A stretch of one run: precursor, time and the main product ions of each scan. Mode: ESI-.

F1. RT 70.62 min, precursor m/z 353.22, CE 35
# m/z;intensity
257.23;2
259.23;5
279.20;3
285.37;3
291.53;2
309.32;7
317.13;5
318.10;5
325.28;3
335.19;100
337.34;15

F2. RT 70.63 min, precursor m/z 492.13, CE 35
# m/z;intensity
272.98;3
344.91;3
420.10;4
445.22;16
446.23;6
454.19;54
455.49;19
456.30;100
457.22;6
472.84;5
474.21;3
477.11;3
492.26;2

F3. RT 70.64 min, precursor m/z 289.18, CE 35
# m/z;intensity
271.25;45
272.24;100
274.28;3

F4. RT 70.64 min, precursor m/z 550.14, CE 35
# m/z;intensity
203.92;14
219.81;24
221.87;38
454.19;10
455.24;21
456.36;100
490.22;7
491.07;6
506.10;15
507.58;7
514.19;26
516.05;73
533.34;7
534.10;6

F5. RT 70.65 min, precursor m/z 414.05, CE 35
# m/z;intensity
369.26;3
376.16;3
378.19;100
395.37;10
396.34;4

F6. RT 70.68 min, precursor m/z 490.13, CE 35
# m/z;intensity
443.47;2
444.41;2
452.47;3
454.22;100
455.34;3
471.47;3
472.13;5

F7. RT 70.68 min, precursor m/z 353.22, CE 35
# m/z;intensity
259.34;4
265.22;3
293.12;2
309.26;6
315.34;3
316.11;3
317.34;4
325.19;3
335.27;100
336.71;5
337.38;14

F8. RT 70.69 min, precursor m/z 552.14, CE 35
# m/z;intensity
203.82;23
219.89;20
220.78;10
221.92;96
345.51;15
454.46;14
455.59;30
456.34;100
467.29;7
505.83;16
514.11;47
516.03;59
533.75;9
537.21;11

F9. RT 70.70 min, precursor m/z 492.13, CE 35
# m/z;intensity
243.74;2
344.90;6
363.13;2
407.32;2
423.86;3
445.35;12
446.41;5
448.64;3
454.21;43
455.24;18
456.21;100
477.15;3

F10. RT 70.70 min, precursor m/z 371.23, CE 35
# m/z;intensity
227.20;2
243.06;4
259.48;2
277.34;2
279.38;2
287.15;2
299.04;3
311.44;6
313.25;2
325.17;3
327.71;2
335.33;4
337.49;3
353.21;100

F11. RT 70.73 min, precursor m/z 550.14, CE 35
# m/z;intensity
201.97;12
219.88;75
392.09;5
454.28;100
478.38;6
482.61;4
503.60;4
504.40;8
506.58;5
512.21;9
514.13;81
532.76;9
536.87;4
540.59;18

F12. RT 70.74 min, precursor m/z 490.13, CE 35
# m/z;intensity
402.22;2
444.28;3
446.19;2
451.99;5
454.19;100
455.25;5
471.76;2
473.42;3

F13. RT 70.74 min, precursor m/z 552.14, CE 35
# m/z;intensity
203.84;19
219.94;13
220.84;10
221.90;83
452.42;8
454.22;8
455.27;18
456.26;100
497.80;7
506.03;10
514.14;20
516.02;51
534.31;20
536.39;7

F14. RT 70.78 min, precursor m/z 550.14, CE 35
# m/z;intensity
201.92;14
217.83;3
219.78;73
398.48;8
403.13;3
454.21;100
481.49;3
503.81;7
504.46;3
512.12;7
514.19;69
531.72;14
532.55;4
534.12;3

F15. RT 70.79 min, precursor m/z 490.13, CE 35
# m/z;intensity
443.57;5
452.27;8
454.19;100
455.34;5
472.37;4
474.80;3

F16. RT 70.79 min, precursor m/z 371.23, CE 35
# m/z;intensity
223.24;2
227.13;2
283.23;2
313.35;3
325.14;6
326.67;3
327.36;4
335.28;7
337.37;4
353.34;100

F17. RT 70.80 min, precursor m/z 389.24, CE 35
# m/z;intensity
219.05;11
247.14;15
261.24;18
275.26;15
317.27;10
329.18;6
334.96;6
342.98;37
344.93;12
353.25;9
361.05;9
362.36;7
369.27;7
371.24;100

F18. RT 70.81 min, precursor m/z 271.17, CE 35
# m/z;intensity
113.19;4
147.93;3
209.31;10
211.05;23
213.12;5
225.20;29
227.14;100
230.06;6
235.01;17
243.14;5
251.28;8
253.14;76
255.29;43
256.12;4

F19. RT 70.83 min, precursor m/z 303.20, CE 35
# m/z;intensity
285.31;100

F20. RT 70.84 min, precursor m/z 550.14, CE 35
# m/z;intensity
201.74;14
219.87;62
361.08;4
448.02;6
454.28;100
458.50;6
462.14;6
478.14;6
496.50;5
507.10;6
512.26;5
514.31;56
531.93;5
540.62;8

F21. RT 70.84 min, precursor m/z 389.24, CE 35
# m/z;intensity
219.16;8
243.33;11
275.35;17
289.28;25
327.36;12
329.33;12
343.06;48
344.90;9
347.29;12
352.68;13
361.14;14
371.22;100
372.09;26
373.21;10

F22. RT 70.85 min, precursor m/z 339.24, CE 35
# m/z;intensity
183.04;13
271.08;4
275.34;3
293.01;3
295.11;10
297.81;2
305.07;4
321.24;100
322.19;3
323.29;16

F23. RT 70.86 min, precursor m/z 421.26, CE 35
# m/z;intensity
247.17;16
257.44;24
325.30;49
339.35;67
346.99;27
357.36;60
375.17;36
375.93;20
377.11;28
384.03;19
385.22;21
402.78;41
403.40;100
404.05;16

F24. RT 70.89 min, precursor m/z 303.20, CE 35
# m/z;intensity
285.19;100
287.21;2

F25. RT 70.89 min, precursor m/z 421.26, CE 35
# m/z;intensity
325.25;39
339.22;70
341.29;13
357.35;78
375.27;52
383.50;19
384.33;15
385.22;27
386.18;64
392.22;14
401.08;17
402.86;100
403.65;18
404.99;26

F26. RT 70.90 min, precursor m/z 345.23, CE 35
# m/z;intensity
189.04;3
241.32;4
249.01;4
271.01;3
280.81;2
283.44;3
299.19;2
300.96;9
309.18;29
310.10;3
311.23;5
313.38;2
315.21;3
327.28;100

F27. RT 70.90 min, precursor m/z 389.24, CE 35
# m/z;intensity
205.11;11
232.86;10
261.21;13
302.92;9
305.21;13
311.12;7
329.13;8
343.02;24
345.22;15
347.47;9
361.17;7
370.72;55
371.34;100
372.39;8

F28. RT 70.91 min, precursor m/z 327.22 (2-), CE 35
# m/z;intensity
181.25;3
185.14;5
233.13;3
249.24;7
255.16;6
265.40;15
267.22;11
269.15;5
281.04;4
283.17;18
291.21;19
299.11;3
309.21;100
309.93;2

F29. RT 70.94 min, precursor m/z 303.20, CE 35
# m/z;intensity
285.24;100
287.19;3

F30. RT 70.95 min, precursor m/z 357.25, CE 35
# m/z;intensity
255.20;2
263.30;3
270.98;2
285.23;3
294.67;2
296.93;2
311.27;5
313.25;8
322.15;2
323.29;11
339.29;100
341.29;21

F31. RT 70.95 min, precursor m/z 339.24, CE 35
# m/z;intensity
183.08;18
183.99;2
225.18;2
239.18;4
268.68;3
271.32;3
275.78;2
285.32;2
295.31;10
303.17;4
321.29;100
323.34;10

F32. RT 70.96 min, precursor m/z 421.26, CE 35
# m/z;intensity
175.11;17
199.29;13
281.44;12
315.13;12
325.35;47
341.39;28
357.47;43
361.13;14
375.05;67
376.69;12
377.40;34
385.29;56
386.38;13
403.20;100

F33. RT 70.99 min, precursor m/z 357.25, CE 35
# m/z;intensity
215.02;3
255.12;3
285.35;3
297.20;3
299.27;3
311.07;4
313.18;4
319.95;3
321.29;3
322.12;3
323.18;8
339.26;100
340.46;4
341.36;11

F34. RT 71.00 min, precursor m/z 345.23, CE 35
# m/z;intensity
213.16;2
249.16;5
265.29;4
267.24;2
283.20;4
299.18;6
301.13;11
309.30;26
311.29;6
327.29;100
328.35;2

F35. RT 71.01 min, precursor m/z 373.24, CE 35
# m/z;intensity
243.12;3
273.27;5
283.24;3
285.24;4
301.44;4
305.02;3
315.48;3
327.31;9
329.12;4
331.05;6
337.34;18
339.09;3
355.31;100
357.37;9

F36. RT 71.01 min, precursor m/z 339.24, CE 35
# m/z;intensity
155.96;3
169.98;2
183.06;13
295.03;4
296.28;2
303.06;5
311.22;3
321.23;100
323.41;10

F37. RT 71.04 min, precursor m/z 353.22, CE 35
# m/z;intensity
208.74;5
223.33;9
259.50;17
275.01;7
277.52;9
305.11;5
307.20;3
309.52;17
317.33;16
318.10;7
323.68;4
335.40;100
337.41;9
353.44;10

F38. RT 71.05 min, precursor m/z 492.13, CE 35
# m/z;intensity
285.14;3
344.96;6
405.84;4
427.62;3
445.40;30
446.31;9
448.36;3
449.32;5
454.16;54
455.40;34
456.21;100
457.27;10
468.56;8
475.04;4

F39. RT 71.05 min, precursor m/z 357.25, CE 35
# m/z;intensity
213.06;3
243.17;3
257.23;2
285.38;6
297.26;4
299.29;3
311.21;2
313.16;5
313.93;2
321.16;2
323.37;6
325.15;3
339.29;100
341.31;16

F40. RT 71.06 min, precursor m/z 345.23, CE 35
# m/z;intensity
249.31;3
265.17;3
283.23;5
299.14;3
301.10;4
309.34;30
311.40;4
327.25;100
328.21;2

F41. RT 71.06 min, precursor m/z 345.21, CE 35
# m/z;intensity
237.01;3
249.31;3
251.29;2
265.39;3
267.18;2
283.20;4
299.07;5
300.84;2
301.50;3
309.35;15
311.19;8
327.34;100

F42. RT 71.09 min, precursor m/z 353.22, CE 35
# m/z;intensity
241.12;2
259.31;12
297.39;2
307.13;8
309.36;7
310.09;2
311.46;6
316.05;3
317.35;5
318.19;3
335.25;100
337.33;13
344.03;2

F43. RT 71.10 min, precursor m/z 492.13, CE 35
# m/z;intensity
332.42;6
433.09;2
434.13;2
445.30;13
446.41;2
447.33;5
448.12;2
454.19;57
455.27;23
456.29;100
457.33;7
474.14;13
474.99;3
485.14;2

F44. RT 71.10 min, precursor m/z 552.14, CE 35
# m/z;intensity
203.90;14
219.91;38
221.11;13
221.81;100
369.36;10
405.04;11
455.26;24
456.29;81
498.08;13
506.16;15
514.20;49
515.64;31
516.29;33
534.15;8

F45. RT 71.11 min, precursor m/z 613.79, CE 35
# m/z;intensity
249.05;33
340.09;33
357.42;53
505.62;35
545.88;51
552.09;28
556.27;32
567.56;75
568.32;32
570.12;53
574.61;46
589.57;37
595.15;100
596.00;86

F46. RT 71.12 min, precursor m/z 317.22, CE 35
# m/z;intensity
270.88;2
273.13;4
299.23;100
301.20;4

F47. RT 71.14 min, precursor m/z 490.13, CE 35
# m/z;intensity
422.56;2
444.07;2
454.26;100
455.31;4
469.23;2
471.23;2

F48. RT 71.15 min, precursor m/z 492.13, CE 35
# m/z;intensity
203.06;2
270.97;4
343.33;3
408.12;2
445.46;15
446.41;3
448.07;6
449.08;6
454.17;44
455.37;35
456.26;100
473.51;5
474.25;8

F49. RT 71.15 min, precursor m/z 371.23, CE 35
# m/z;intensity
227.23;3
249.32;3
255.27;3
271.36;2
283.15;3
301.46;3
311.15;4
325.37;10
327.08;7
333.09;5
335.18;12
337.30;6
353.29;100
354.51;3

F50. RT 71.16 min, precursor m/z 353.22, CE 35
# m/z;intensity
183.09;2
241.32;3
257.16;3
259.18;10
297.22;4
307.18;6
309.12;6
311.32;3
316.14;4
317.26;5
335.31;100
336.41;2
337.38;20

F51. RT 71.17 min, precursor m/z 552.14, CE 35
# m/z;intensity
203.82;10
219.82;24
221.91;65
405.06;8
455.28;16
456.22;100
462.38;10
484.17;7
508.28;8
514.07;25
515.05;10
516.01;34
533.36;12
534.21;7

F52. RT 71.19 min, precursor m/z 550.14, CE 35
# m/z;intensity
201.81;18
205.07;3
219.92;58
235.80;3
353.06;4
442.44;3
454.26;100
476.06;3
503.90;6
506.37;4
514.20;54
518.73;3
531.47;3
532.21;13

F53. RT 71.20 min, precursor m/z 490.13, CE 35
# m/z;intensity
443.36;2
444.14;3
446.34;4
454.28;100
461.90;2
471.59;5

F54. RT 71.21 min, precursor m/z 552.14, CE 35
# m/z;intensity
203.77;21
219.78;23
220.87;13
221.85;58
455.41;23
456.28;100
460.09;8
506.49;6
509.54;9
514.22;19
515.50;18
516.23;65
528.46;8
537.08;6

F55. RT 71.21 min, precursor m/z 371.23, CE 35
# m/z;intensity
171.28;3
237.09;3
283.28;5
304.95;3
311.17;3
313.48;3
325.11;3
327.12;5
335.25;10
335.98;3
352.55;11
353.37;100
354.41;2
355.43;4

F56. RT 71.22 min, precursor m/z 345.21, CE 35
# m/z;intensity
249.15;5
267.33;3
273.19;2
283.32;2
301.17;2
309.34;36
311.23;6
327.32;100

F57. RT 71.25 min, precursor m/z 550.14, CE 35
# m/z;intensity
201.89;29
219.27;5
219.93;74
454.22;100
459.52;4
460.26;6
477.93;10
496.00;7
503.11;8
505.64;7
512.48;4
514.27;72
531.25;8
532.15;5

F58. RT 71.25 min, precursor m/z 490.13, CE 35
# m/z;intensity
394.12;2
443.95;4
444.75;2
446.02;3
452.17;3
454.18;100
455.41;4
466.14;2
471.73;5

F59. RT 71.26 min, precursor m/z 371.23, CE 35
# m/z;intensity
185.30;2
221.05;3
257.39;2
299.20;5
309.36;3
311.26;4
313.26;2
325.24;5
327.11;5
335.26;7
337.20;3
353.31;100
355.37;3

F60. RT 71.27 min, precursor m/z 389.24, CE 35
# m/z;intensity
218.93;17
247.10;14
261.14;22
275.30;30
303.47;21
311.33;12
327.20;15
329.72;21
330.91;14
335.32;13
343.16;39
351.08;16
353.34;52
371.30;100

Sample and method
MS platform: LTQ-FT (Thermo Fisher Scientific)
Sample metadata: blank or medium control
Project: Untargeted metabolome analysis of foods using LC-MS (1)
